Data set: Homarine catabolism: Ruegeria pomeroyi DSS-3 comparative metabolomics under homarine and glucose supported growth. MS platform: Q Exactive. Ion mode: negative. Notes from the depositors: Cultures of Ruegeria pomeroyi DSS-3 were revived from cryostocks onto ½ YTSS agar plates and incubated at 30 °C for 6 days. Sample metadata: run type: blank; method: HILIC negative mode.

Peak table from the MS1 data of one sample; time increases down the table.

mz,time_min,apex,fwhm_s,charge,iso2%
108.0385,8.68,3.7e4,9,-,-
235.9533,8.70,9.0e4,13,-,-
213.7834,8.70,5.2e4,8,-,-
108.9951,8.70,4.9e4,24,-,-
221.1542,8.70,4.1e4,14,-,-
281.2486,8.70,3.2e4,11,-,-
364.8893,8.72,1.1e5,14,-,-
93.0333,8.72,9.7e4,44,-,-
233.9240,8.72,5.9e4,19,-,-
210.9976,8.72,5.5e4,7,-,-
200.0936,8.72,4.4e4,19,-,-
135.0666,8.72,4.2e4,17,-,-
215.7810,8.72,3.5e4,5,-,-
146.0349,8.73,5.4e4,18,-,-
366.8862,8.73,5.2e4,12,-,-
61.0268,8.73,4.7e4,6,-,-
190.0729,8.73,4.4e4,20,-,-
230.9163,8.73,4.0e4,7,-,-
290.9058,8.75,3.6e4,21,-,-
124.1208,8.76,1.3e5,21,-,-
216.0885,8.76,5.5e4,14,-,-
160.0507,8.76,5.0e4,17,-,-
164.0457,8.76,5.0e4,14,-,-
123.0189,8.76,4.1e4,10,-,-
133.0396,8.76,3.9e4,21,-,-
184.0620,8.76,3.6e4,11,-,-
136.0119,8.79,1.2e5,12,-,-
306.9307,8.79,4.0e4,12,-,-
189.0155,8.79,4.0e4,13,-,-
304.9336,8.81,5.4e4,7,-,-
170.8325,8.82,1.0e5,20,-,-
173.8280,8.82,4.4e4,40,-,-
71.0126,8.82,3.3e4,8,-,-
168.8355,8.84,7.3e4,21,-,-
172.8297,8.84,5.3e4,24,-,-
103.0388,8.84,3.5e4,6,-,-
168.0494,8.86,5.1e4,15,-,-
191.0933,8.86,4.4e4,12,-,-
82.9529,8.86,3.5e4,6,-,-
225.0891,8.86,3.5e4,16,-,-
336.3275,8.86,3.2e4,5,-,-
282.9847,8.87,3.8e4,18,-,-
74.9606,8.89,6.0e4,30,-,-
133.0590,8.89,3.5e4,17,-,-
162.0776,8.90,5.2e4,20,-,-
139.0503,8.90,4.1e4,8,-,-
211.9308,8.92,1.5e5,30,-,-
328.1686,8.93,1.2e5,18,-,-
329.1526,8.93,5.1e4,24,-,-
156.9956,8.93,4.1e4,28,-,-
61.0163,8.95,7.8e4,14,-,-
242.1033,8.96,6.9e4,26,-,-
164.0344,8.96,4.7e4,12,-,-
72.0079,8.96,4.6e4,27,-,-
188.0921,8.98,1.9e5,12,-,-
212.9280,8.98,1.1e5,23,-,-
135.8937,8.98,6.4e4,47,-,-
170.9960,8.98,4.1e4,39,-,-
169.8331,9.00,3.0e5,34,-,-
273.1015,9.00,4.6e4,18,-,-
225.0257,9.01,1.4e5,22,-,-
223.0285,9.01,1.4e5,26,-,-
336.8985,9.01,1.2e5,29,1,-
61.0166,9.01,1.1e5,5,-,-
155.9102,9.01,6.8e4,19,-,-
227.0227,9.01,6.6e4,20,-,-
157.9073,9.01,6.6e4,15,-,-
234.9212,9.01,4.9e4,9,-,-
330.1659,9.01,4.1e4,15,-,-
132.8992,9.01,3.4e4,18,-,-
117.0909,9.03,3.6e4,25,-,-
123.0189,9.03,3.5e4,14,-,-
161.0452,9.04,5.7e4,17,-,-
152.8828,9.04,5.4e4,39,-,-
390.8859,9.04,4.6e4,28,-,-
315.9051,9.04,3.8e4,20,-,-
335.9023,9.04,3.8e4,11,-,-
304.0160,9.06,3.2e4,15,-,-
179.0341,9.06,3.2e4,11,-,-
124.0505,9.07,1.3e5,9,-,-
66.0085,9.07,8.7e4,4,-,-
69.0082,9.07,6.6e4,5,-,-
132.9922,9.07,5.1e4,23,-,-
140.0455,9.07,4.5e4,33,-,-
108.0385,9.07,4.2e4,18,-,-
134.0713,9.07,3.6e4,17,-,-
127.0753,9.07,3.4e4,19,-,-
133.0590,9.07,3.4e4,20,-,-
162.0777,9.07,3.4e4,6,-,-
311.1691,9.07,3.3e4,7,-,-
100.0028,9.07,3.3e4,7,-,-
135.0666,9.07,3.2e4,5,-,-
131.0354,9.09,1.3e5,10,-,-
119.0239,9.09,4.8e4,28,-,-
158.0395,9.09,4.7e4,8,-,-
133.0396,9.09,4.3e4,6,-,-
136.8906,9.11,1.7e5,47,-,-
160.0507,9.11,3.9e4,33,-,-
130.9562,9.12,2.9e5,22,-,-
235.9533,9.12,4.6e4,13,-,-
226.8478,9.12,4.1e4,27,-,-
156.0424,9.14,7.9e4,13,-,-
333.9156,9.14,6.2e4,31,-,-
187.0969,9.16,1.3e5,19,-,-
150.8857,9.16,5.8e4,35,-,-
290.9062,9.16,3.6e4,11,-,-
406.9025,9.17,4.6e4,20,-,-
108.9951,9.17,3.2e4,21,-,-
129.0546,9.17,3.1e4,23,-,-
329.9226,9.19,1.9e5,38,-,-
95.9749,9.19,6.7e4,54,-,-
257.9247,9.22,6.5e4,39,-,-
108.0192,9.23,8.7e4,9,-,-
225.0891,9.23,4.1e4,15,-,-
133.0397,9.25,4.4e4,8,-,-
202.0727,9.25,3.9e4,19,-,-
89.0133,9.25,3.6e4,16,-,-
311.9121,9.27,1.1e5,37,-,-
198.0780,9.27,6.2e4,15,-,-
200.0936,9.27,3.6e4,8,-,-
216.0884,9.27,3.6e4,28,-,-
226.8454,9.27,3.2e4,33,-,-
325.1845,9.27,3.1e4,9,-,-
196.0644,9.28,9.7e4,70,-,-
61.0163,9.28,6.1e4,6,-,-
258.9209,9.30,2.2e5,67,-,-
88.0028,9.34,2.8e5,31,-,-
110.8978,9.36,6.1e4,53,-,-
61.9981,9.36,4.9e4,16,-,-
172.0275,9.36,4.7e4,7,-,-
76.9868,9.36,3.3e4,16,-,-
246.0571,9.42,3.5e5,72,-,-
121.0988,9.42,4.5e4,16,-,-
61.0014,9.48,7.3e4,15,-,-
61.0170,9.50,4.2e4,14,-,-
268.9013,9.50,3.2e4,16,-,-
250.0489,9.55,4.8e4,45,-,-
248.0537,9.59,1.5e5,72,-,-
247.0606,9.59,4.1e4,66,-,-
225.0890,9.61,3.5e4,23,-,-
146.0350,9.62,3.2e4,19,-,-
141.0659,9.64,2.0e5,10,-,-
131.0354,9.64,1.3e5,17,-,-
197.0507,9.64,4.9e4,9,-,-
99.9690,9.64,4.4e4,35,-,-
96.0555,9.64,3.2e4,29,-,-
195.0536,9.65,7.8e4,13,-,-
252.9415,9.65,4.8e4,45,-,-
117.0181,9.69,1.9e5,74,-,-
160.0800,9.69,1.0e5,18,-,-
125.9452,9.69,5.0e4,38,-,-
246.9821,9.69,3.2e4,23,-,-
61.0163,9.70,4.6e4,5,-,-
108.9008,9.72,9.4e4,62,-,-
68.9945,9.73,7.7e4,44,-,-
62.9841,9.73,4.4e4,63,-,-
303.9796,9.73,3.5e4,26,-,-
97.9719,9.75,9.2e4,47,-,-
197.9725,9.75,8.1e4,24,-,-
144.9690,9.75,7.1e4,32,-,-
248.9794,9.75,3.1e4,30,-,-
142.9719,9.76,2.2e5,33,-,-
193.9785,9.76,1.3e5,32,-,-
74.9389,9.76,1.2e5,38,-,-
122.0348,9.76,1.0e5,8,-,-
89.9684,9.76,1.0e5,34,-,-
301.9825,9.76,4.5e4,11,-,-
250.9763,9.76,3.6e4,23,-,-
140.9748,9.78,2.2e5,34,-,-
195.9755,9.78,1.7e5,30,-,-
87.9714,9.78,1.5e5,34,-,-
123.9482,9.78,6.6e4,31,-,-
156.9956,9.78,5.6e4,47,-,-
366.8862,9.78,5.2e4,15,-,-
172.0276,9.78,4.6e4,33,-,-
108.9186,9.78,4.0e4,29,-,-
106.9215,9.78,3.3e4,24,-,-
109.0395,9.79,2.4e5,7,-,-
198.9537,9.83,7.6e4,53,-,-
121.0433,9.84,6.3e4,26,-,-
61.0167,9.90,8.8e4,6,-,-
84.9894,9.90,5.9e4,61,-,-
245.1142,9.90,4.1e4,12,-,-
114.0185,9.93,2.2e5,4,-,-
112.9981,9.93,1.9e5,12,-,-
364.8891,9.93,1.5e5,4,-,-
96.0079,9.93,1.4e5,5,-,-
146.8658,9.93,1.3e5,13,-,-
144.8687,9.93,1.3e5,17,-,-
88.9868,9.93,1.2e5,9,-,-
111.0188,9.93,1.2e5,4,-,-
95.0239,9.93,1.2e5,4,-,-
136.8620,9.93,1.0e5,46,-,-
87.0075,9.93,9.5e4,20,-,-
126.9024,9.93,9.2e4,5,-,-
126.0297,9.93,8.9e4,4,-,-
110.9248,9.93,8.7e4,5,-,-
112.0141,9.93,8.3e4,5,-,-
100.0028,9.93,7.2e4,4,-,-
113.0345,9.93,6.3e4,5,-,-
